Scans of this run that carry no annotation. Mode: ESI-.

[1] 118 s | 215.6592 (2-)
mass/charge, Abund
60.9129, 4
60.9160, 4
73.0284, 3
83.0495, 4
125.8724, 100
126.8801, 6
127.8692, 4
128.9945, 4
153.0921, 4
153.1281, 10
157.8626, 26
159.0433, 5
166.9923, 10
169.1596, 13
170.8705, 6
171.1018, 7
190.2935, 4
194.9873, 16
195.0060, 4
197.1190, 7
219.0866, 10
219.1192, 4

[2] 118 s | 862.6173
mass/charge, Abund
60.9111, 82
60.9142, 63
193.0081, 36
213.0145, 100
285.1125, 40
309.0662, 38
351.2211, 45
449.4073, 44
701.6074, 85

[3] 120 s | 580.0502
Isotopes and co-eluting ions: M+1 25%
mass/charge, Abund
50.0190, 1
53.9637, 1
60.9151, 1
60.9182, 2
72.8937, 1
78.9579, 2
79.0960, 1
134.1277, 1
367.0363, 9
491.0449, 2
559.0359, 2
560.0446, 1
580.0500, 100

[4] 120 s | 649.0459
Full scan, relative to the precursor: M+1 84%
mass/charge, Abund
125.8382, 2
202.1727, 1
213.0137, 2
219.1247, 7
291.0913, 2
299.1967, 2
311.8109, 2
347.0132, 2
367.0175, 2
434.0323, 2
435.0233, 20
541.0302, 2
580.0502, 2
585.0485, 2
629.0414, 3
649.0464, 100

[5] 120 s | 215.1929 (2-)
mass/charge, Abund
59.0129, 9
59.5990, 4
65.0216, 4
78.9177, 4
83.8806, 4
104.5711, 5
116.9950, 6
125.0966, 7
125.8725, 100
126.8806, 8
127.8705, 9
128.9952, 14
136.3840, 5
153.0919, 7
153.1282, 13
154.9931, 4
157.8626, 29
159.0428, 7
166.9927, 26
167.0070, 4
169.1594, 9
171.1022, 13
182.8593, 20
194.9876, 47
195.0069, 12
197.1185, 6
219.1286, 19

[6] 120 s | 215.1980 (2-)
mass/charge, Abund
55.9377, 4
59.0129, 6
60.7835, 8
65.2907, 4
73.0282, 5
87.0076, 6
97.0655, 4
116.9949, 9
125.0965, 8
125.8724, 100
126.8809, 7
127.8701, 5
128.9952, 15
153.1281, 10
157.8626, 25
159.0426, 7
164.9954, 4
166.9921, 21
169.1604, 11
171.1033, 12
175.4588, 4
182.8593, 15
193.9821, 4
194.9875, 41
195.0074, 10
197.1192, 8

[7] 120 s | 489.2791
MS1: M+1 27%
mass/charge, Abund
52.0803, 1
54.9277, 1
78.9582, 6
96.9592, 2
205.1599, 6
221.1543, 2
283.1109, 14
299.9393, 1
301.7092, 2
428.9914, 2
477.3326, 1
489.2777, 100

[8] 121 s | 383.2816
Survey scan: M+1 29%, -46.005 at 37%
mass/charge, Abund
57.0335, 4
59.0128, 2
87.0077, 20
297.2431, 6
302.9862, 2
321.2798, 18
325.1860, 9
337.2756, 15
339.2894, 8
342.9840, 2
347.2594, 12
365.2704, 19
383.2796, 100

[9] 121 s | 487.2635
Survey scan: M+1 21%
mass/charge, Abund
73.0397, 27
85.0397, 4
219.1390, 4
259.1066, 39
259.1345, 3
280.2851, 2
283.2457, 2
459.2622, 2
472.2440, 3
480.7205, 2
487.2632, 100

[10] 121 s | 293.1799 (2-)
mass/charge, Abund
60.6210, 1
96.9592, 49
217.4961, 1
217.5218, 3
233.0043, 1
252.9900, 3
272.9967, 3
293.1799, 100

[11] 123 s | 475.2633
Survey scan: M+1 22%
mass/charge, Abund
78.9580, 100
166.1142, 2
205.1598, 21
252.8982, 2
264.3083, 2
269.0621, 5
269.0953, 69
273.9749, 2
277.2184, 4
278.2219, 12
285.1274, 9
414.9882, 4
434.9878, 2
475.2632, 87

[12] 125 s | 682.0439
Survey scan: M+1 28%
mass/charge, Abund
143.0109, 16
213.0133, 27
219.1161, 17
270.8505, 4
453.0340, 100
650.0526, 10
682.0425, 46

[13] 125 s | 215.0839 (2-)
mass/charge, Abund
58.5211, 5
60.5631, 9
78.9181, 6
87.0076, 6
96.9592, 8
111.0803, 8
116.9947, 10
125.0963, 9
125.8724, 100
126.8803, 9
127.8687, 9
128.9947, 13
153.0913, 7
153.1282, 17
157.8631, 26
159.0423, 11
166.9921, 37
167.0081, 10
169.1600, 5
171.1022, 18
175.0576, 5
182.8592, 24
194.9870, 59
195.0066, 14
197.1187, 7
212.1514, 6
219.1144, 14
219.1390, 9

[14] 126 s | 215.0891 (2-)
mass/charge, Abund
57.0335, 6
59.0128, 6
60.9189, 5
60.9219, 6
78.9177, 7
87.0079, 6
116.9948, 10
125.0964, 5
125.8724, 100
126.8801, 5
127.8692, 7
128.9948, 13
153.1277, 23
156.8074, 6
157.8628, 27
159.0414, 10
166.9922, 28
169.1597, 7
171.1019, 13
175.0007, 7
182.8601, 17
184.7191, 5
194.9873, 48
195.0066, 13
197.1184, 10
215.0921, 26
219.0977, 7
219.1265, 8

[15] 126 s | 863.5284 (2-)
mass/charge, Abund
213.0126, 33
367.0128, 25
387.0212, 44
395.5413, 30
435.0182, 100
482.0268, 27
580.0473, 24
629.0429, 28
650.0530, 30
682.0361, 25
702.2416, 47
781.1553, 26

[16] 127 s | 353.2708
mass/charge, Abund
59.0129, 2
72.0209, 3
73.0286, 2
79.9565, 5
94.9798, 2
96.9592, 68
122.9746, 6
246.1502, 2
266.9875, 3
281.2498, 3
291.2698, 2
292.9868, 2
293.2502, 2
297.2454, 3
309.2455, 2
309.2820, 4
311.2596, 6
312.9927, 2
325.2750, 2
332.9963, 2
335.2593, 17
353.2712, 100

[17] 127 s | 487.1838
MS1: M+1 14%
mass/charge, Abund
58.9304, 6
73.0397, 80
85.0398, 6
173.0575, 9
215.9772, 58
255.8025, 6
259.1066, 100
259.1349, 8
426.9847, 5
487.1841, 62

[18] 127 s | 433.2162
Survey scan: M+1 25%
mass/charge, Abund
217.9648, 5
227.0480, 100
433.2164, 7

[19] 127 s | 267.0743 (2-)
mass/charge, Abund
98.9549, 5
135.0305, 100
216.9896, 3
217.9489, 4
246.9988, 3
267.0742, 47

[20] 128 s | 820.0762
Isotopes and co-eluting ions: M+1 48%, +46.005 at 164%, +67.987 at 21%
mass/charge, Abund
217.0362, 100
262.9029, 13
296.2261, 14
327.3951, 14
511.5088, 14
531.2251, 12
820.0747, 82

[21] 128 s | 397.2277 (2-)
mass/charge, Abund
57.0334, 3
58.0764, 1
58.1075, 1
60.9201, 4
66.6948, 1
79.9564, 2
83.3029, 1
83.6011, 1
87.0075, 4
94.8431, 1
96.9592, 35
101.7742, 2
109.7073, 1
122.9747, 4
131.1310, 1
180.2546, 1
209.0823, 2
215.0503, 7
215.0767, 14
301.6606, 3
335.2971, 4
336.9888, 2
351.2897, 2
356.9886, 2
376.9826, 3
379.2405, 1
379.2875, 5
397.2285, 100

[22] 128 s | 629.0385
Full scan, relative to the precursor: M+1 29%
mass/charge, Abund
60.9189, 5
82.9635, 2
88.0633, 2
215.0424, 14
215.0688, 17
221.0935, 2
341.9650, 2
481.0050, 2
554.3164, 2
609.0420, 2
629.0394, 100

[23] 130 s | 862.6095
mass/charge, Abund
60.9181, 85
73.0198, 42
93.0481, 38
213.0150, 100
289.1151, 40
371.6838, 47
657.9724, 49
702.2698, 84

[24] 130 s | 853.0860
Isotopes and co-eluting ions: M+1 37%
mass/charge, Abund
213.0142, 21
485.9934, 21
535.6650, 17
587.0600, 18
653.9936, 17
685.8500, 19
853.0870, 100

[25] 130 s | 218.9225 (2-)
mass/charge, Abund
50.0818, 10
53.5165, 9
60.6821, 17
75.1023, 11
129.8667, 18
132.9893, 24
154.9921, 14
160.8421, 23
170.9870, 45
174.9896, 92
175.0379, 28
178.9932, 60
179.0095, 17
190.9916, 39
198.9821, 43
198.9994, 56
216.5715, 100

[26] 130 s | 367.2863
mass/charge, Abund
57.0335, 2
96.9590, 2
279.0256, 2
298.0242, 2
305.2857, 5
306.9988, 2
323.0117, 1
323.2567, 3
323.2962, 27
325.1862, 2
327.0075, 7
329.9973, 1
347.0138, 11
349.2751, 22
367.2854, 100

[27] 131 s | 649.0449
mass/charge, Abund
182.8304, 1
213.0148, 4
310.9950, 2
347.0144, 2
367.0188, 2
387.0248, 3
435.0229, 22
590.4828, 2
591.2056, 2
629.0406, 4
649.0462, 100

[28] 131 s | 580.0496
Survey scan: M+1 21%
mass/charge, Abund
78.9579, 2
219.0254, 5
347.0282, 1
367.0347, 8
417.9806, 1
491.0446, 1
560.0482, 2
580.0501, 100

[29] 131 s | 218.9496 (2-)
mass/charge, Abund
60.9174, 23
93.5503, 8
103.3417, 9
105.3270, 9
125.6957, 9
129.8665, 13
132.2401, 10
132.9898, 23
137.0144, 9
143.8983, 10
152.9958, 11
154.9927, 14
160.8412, 29
170.9874, 28
174.9896, 100
175.0368, 16
178.9925, 39
190.9903, 26
198.9812, 28
198.9995, 44
201.8357, 12
214.9496, 10

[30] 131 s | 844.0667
mass/charge, Abund
60.9150, 100
339.1371, 46
434.2055, 53
635.0851, 55
702.0925, 89

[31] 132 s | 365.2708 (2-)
mass/charge, Abund
55.7601, 2
59.5294, 2
60.6482, 3
60.6514, 3
62.0976, 3
69.6525, 2
70.7897, 2
96.9593, 4
217.0421, 18
321.2817, 16
324.9928, 9
344.9960, 12
347.2596, 100
365.2696, 66

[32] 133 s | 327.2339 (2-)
mass/charge, Abund
59.0128, 9
60.8793, 4
185.0059, 8
199.0229, 3
215.1529, 2
215.1783, 20
229.1966, 4
240.9908, 2
265.2538, 17
283.2423, 11
286.9914, 8
307.0012, 15
309.2442, 100

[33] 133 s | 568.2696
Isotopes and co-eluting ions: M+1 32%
mass/charge, Abund
78.9580, 15
117.1294, 2
152.9952, 100
171.0058, 4
215.2287, 38
481.2378, 5

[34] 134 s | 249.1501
mass/charge, Abund
93.0335, 2
182.9874, 1
205.1597, 34
228.9891, 6
249.1499, 100

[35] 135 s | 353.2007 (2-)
mass/charge, Abund
59.0130, 1
60.7695, 1
60.7726, 1
61.5159, 1
62.0339, 1
72.0208, 2
73.0286, 2
79.9564, 2
85.0289, 1
89.7992, 1
96.9592, 32
122.9753, 2
186.9813, 1
198.0261, 1
215.6920, 10
222.1277, 1
281.2498, 2
293.1795, 1
293.2500, 1
297.2446, 3
301.7039, 2
309.2450, 2
309.2818, 2
311.2591, 4
312.9886, 1
332.9969, 2
335.2601, 11
353.2035, 100

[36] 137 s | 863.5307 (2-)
mass/charge, Abund
219.1082, 100
309.4811, 27
353.5500, 27
387.0261, 26
435.0190, 82
466.7513, 30
580.0494, 43
593.1210, 27
750.6753, 28
766.8323, 26

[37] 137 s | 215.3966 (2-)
mass/charge, Abund
52.6445, 3
60.9177, 8
61.7738, 3
68.2552, 3
82.4577, 4
116.9951, 5
120.9208, 3
125.0965, 3
125.8724, 100
126.8802, 8
127.8692, 6
128.9952, 10
137.4555, 3
153.1286, 8
157.8625, 26
159.0431, 6
164.6063, 3
164.9960, 4
166.9926, 17
167.0095, 4
171.1024, 6
175.0008, 4
182.8588, 12
194.9873, 29
195.0075, 8
196.0134, 3
197.1172, 6
211.6418, 3

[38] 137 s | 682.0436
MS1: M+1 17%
mass/charge, Abund
55.9337, 5
69.9407, 5
113.1126, 4
137.1523, 4
143.0112, 15
213.0146, 48
219.1030, 8
219.1277, 9
229.0106, 5
239.0130, 6
453.0340, 100
650.0509, 9
682.0429, 49

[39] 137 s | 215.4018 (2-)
mass/charge, Abund
53.9934, 3
54.5203, 3
56.3405, 2
59.0128, 3
60.5624, 3
87.0078, 3
91.5551, 3
116.9948, 3
122.8932, 3
125.8724, 100
126.8803, 7
127.8691, 5
128.9949, 5
153.1279, 7
157.8625, 29
159.0422, 5
166.9921, 15
167.0072, 3
167.9968, 3
170.8704, 5
171.1012, 7
182.8597, 7
186.2593, 3
194.9870, 30
195.0066, 7
197.1172, 4
219.0993, 12

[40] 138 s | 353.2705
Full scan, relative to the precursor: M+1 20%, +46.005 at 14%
mass/charge, Abund
72.0204, 5
73.0284, 2
79.9561, 2
85.0284, 2
94.9801, 1
96.9592, 35
122.9749, 3
122.9991, 2
230.8935, 2
246.1501, 3
266.9866, 2
281.2481, 3
292.9865, 3
297.2438, 4
309.2442, 3
309.2802, 4
311.2591, 5
312.9917, 5
332.9958, 4
335.2604, 15
353.2702, 100

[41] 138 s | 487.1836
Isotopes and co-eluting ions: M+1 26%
mass/charge, Abund
50.9530, 5
73.0397, 79
85.0399, 7
173.0581, 10
177.8489, 5
191.1439, 8
219.0683, 10
219.0933, 11
243.7863, 5
259.1067, 100
259.1344, 7
326.3841, 4
487.1827, 70

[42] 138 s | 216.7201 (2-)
mass/charge, Abund
52.7364, 6
59.6670, 7
60.6365, 14
68.9946, 9
72.1010, 6
72.6433, 7
74.6179, 8
87.0086, 6
97.8765, 6
115.5051, 7
125.8725, 29
128.9955, 9
133.0457, 10
145.0264, 61
149.0024, 8
156.8947, 10
157.8630, 10
172.9926, 100
176.9967, 12
184.8586, 10
197.0033, 25

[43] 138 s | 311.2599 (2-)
mass/charge, Abund
57.0335, 3
60.7969, 2
63.9533, 1
64.7333, 1
83.0492, 2
125.0013, 1
183.0121, 13
184.0192, 3
215.5220, 12
250.9926, 1
251.2365, 1
267.2375, 1
267.2702, 3
270.9991, 3
290.9843, 6
293.2131, 3
297.2820, 1
311.2589, 100

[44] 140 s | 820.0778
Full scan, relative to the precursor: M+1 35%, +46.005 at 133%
mass/charge, Abund
140.8255, 12
220.1135, 13
301.7084, 24
328.3698, 12
344.3329, 12
686.9590, 15
820.0757, 100

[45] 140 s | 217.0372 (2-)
mass/charge, Abund
60.5653, 8
68.4722, 7
68.9946, 11
82.9921, 6
84.0917, 6
127.8695, 100
145.0266, 49
156.9911, 8
159.8599, 24
172.9925, 99
173.0583, 10
176.9966, 15
181.8972, 7
188.9981, 11
189.0168, 11
197.0027, 22
219.0556, 29

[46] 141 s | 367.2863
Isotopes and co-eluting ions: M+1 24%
mass/charge, Abund
55.0236, 1
60.9185, 2
72.9396, 1
96.9591, 8
211.0910, 1
257.3093, 1
290.9880, 1
305.2867, 5
306.9982, 1
311.2627, 1
323.2956, 27
325.1860, 3
327.0045, 4
328.0185, 1
347.0125, 8
349.2750, 25
367.2868, 100

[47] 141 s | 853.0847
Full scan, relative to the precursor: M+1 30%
mass/charge, Abund
60.9134, 20
60.9166, 32
63.9062, 19
137.0709, 17
212.0550, 16
246.2983, 16
371.0258, 19
701.9041, 32
702.0240, 21
753.4415, 21
853.0887, 100

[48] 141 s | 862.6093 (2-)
mass/charge, Abund
60.7758, 17
70.9924, 9
75.7531, 8
100.0522, 8
104.1565, 8
120.2601, 8
168.1049, 10
213.0131, 22
215.6652, 100
303.7333, 9
443.0887, 9
791.0087, 10

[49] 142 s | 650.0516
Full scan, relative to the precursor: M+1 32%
mass/charge, Abund
73.0021, 4
201.7733, 4
213.0143, 22
215.8632, 4
300.2076, 4
303.8198, 4
304.2152, 5
435.0206, 13
436.0260, 7
630.5021, 5
650.0515, 100

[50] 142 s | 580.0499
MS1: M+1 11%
mass/charge, Abund
103.8588, 1
139.8652, 1
150.8744, 1
219.1039, 2
228.0563, 1
363.8616, 1
367.0352, 8
442.0358, 1
446.2149, 1
491.0383, 1
559.0363, 1
560.0413, 1
580.0501, 100

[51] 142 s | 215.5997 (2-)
mass/charge, Abund
60.1124, 3
60.5631, 3
63.4827, 2
87.8010, 2
100.2556, 2
113.0117, 2
116.9946, 2
120.0708, 2
125.8725, 100
126.8800, 10
127.8696, 6
128.9950, 5
153.0913, 2
153.1279, 5
157.8630, 24
159.0427, 5
166.9920, 9
170.8706, 3
171.1025, 4
182.8612, 3
194.9873, 15
195.0060, 5
197.1180, 5
219.1105, 8

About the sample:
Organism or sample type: Danio rerio
Mass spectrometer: Thermo Q Exactive HF-X Orbitrap
Study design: Lipidomics of skeletal muscle from zebrafish lacking Tango2, a gene mutated in human episodic rhabdomyolysis, compared with wild-type siblings. The study asks how Tango2 deficiency alters glycerolipid composition at the basal state.
This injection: time: 4 weeks; method: reversed phase C18, positive/negative switching, lipidomics; genotype: wild type; material: muscle; chromatography: Reversed phase; ACQUITY UPLC BEH C18 (100 x 2.1mm,1.7um)
Study: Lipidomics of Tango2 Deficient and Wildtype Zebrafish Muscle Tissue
